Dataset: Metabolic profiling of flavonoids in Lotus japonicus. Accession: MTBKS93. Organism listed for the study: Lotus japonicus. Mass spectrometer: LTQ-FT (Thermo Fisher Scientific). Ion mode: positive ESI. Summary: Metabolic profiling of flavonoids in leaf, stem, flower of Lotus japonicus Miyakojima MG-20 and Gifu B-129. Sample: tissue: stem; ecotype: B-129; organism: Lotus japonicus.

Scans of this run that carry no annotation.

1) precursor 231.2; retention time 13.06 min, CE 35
```
> 128.1   4
> 156.1   20
> 185.1   100
> 186.1   11
> 203.0   76
> 204.1   8
```

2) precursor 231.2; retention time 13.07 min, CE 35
```
> 156.1   21
> 185.1   100
> 186.1   10
> 203.1   72
> 204.1   6
```

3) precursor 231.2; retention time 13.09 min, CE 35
```
> 156.1   19
> 185.1   100
> 186.2   9
> 203.1   67
> 204.2   8
```

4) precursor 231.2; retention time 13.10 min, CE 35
```
> 156.1   22
> 185.1   100
> 186.2   9
> 203.0   68
> 204.1   6
```

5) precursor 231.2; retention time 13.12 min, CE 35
```
> 156.1   24
> 185.2   100
> 186.1   10
> 203.1   73
> 204.1   8
```

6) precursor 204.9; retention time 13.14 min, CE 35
```
> 188.0   100
```

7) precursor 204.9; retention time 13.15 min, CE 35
```
> 188.0   100
```

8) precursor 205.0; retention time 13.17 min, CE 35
```
> 188.0   100
```

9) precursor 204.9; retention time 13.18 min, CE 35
```
> 188.0   100
```

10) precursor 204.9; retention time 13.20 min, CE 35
```
> 188.1   100
```

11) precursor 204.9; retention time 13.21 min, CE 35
```
> 188.0   100
```

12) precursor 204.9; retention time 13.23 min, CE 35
```
> 188.0   100
```

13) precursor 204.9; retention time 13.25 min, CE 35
```
> 188.0   100
```

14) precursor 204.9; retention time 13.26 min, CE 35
```
> 188.0   100
```

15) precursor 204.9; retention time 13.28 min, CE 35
```
> 188.0   100
```

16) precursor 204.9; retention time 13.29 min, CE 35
```
> 188.0   100
```

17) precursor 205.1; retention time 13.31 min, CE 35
```
> 188.0   100
```

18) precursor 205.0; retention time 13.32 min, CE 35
```
> 188.0   100
```

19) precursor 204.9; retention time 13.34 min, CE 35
```
> 188.0   100
```

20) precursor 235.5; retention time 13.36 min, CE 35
```
> 86.0   100
> 87.2   7
```

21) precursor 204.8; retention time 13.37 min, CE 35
```
> 188.1   100
```

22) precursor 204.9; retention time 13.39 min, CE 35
```
> 188.0   100
```

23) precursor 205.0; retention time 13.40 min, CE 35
```
> 188.0   100
```

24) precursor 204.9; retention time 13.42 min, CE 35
```
> 188.1   100
```

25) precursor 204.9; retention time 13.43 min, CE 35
```
> 188.0   100
```

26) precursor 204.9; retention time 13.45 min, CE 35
```
> 188.0   100
```

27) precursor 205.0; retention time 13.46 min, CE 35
```
> 188.0   100
```

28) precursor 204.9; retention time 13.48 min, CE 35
```
> 188.0   100
```

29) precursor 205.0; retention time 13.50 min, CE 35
```
> 188.1   100
```

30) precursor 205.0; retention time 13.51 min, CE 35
```
> 188.0   100
```
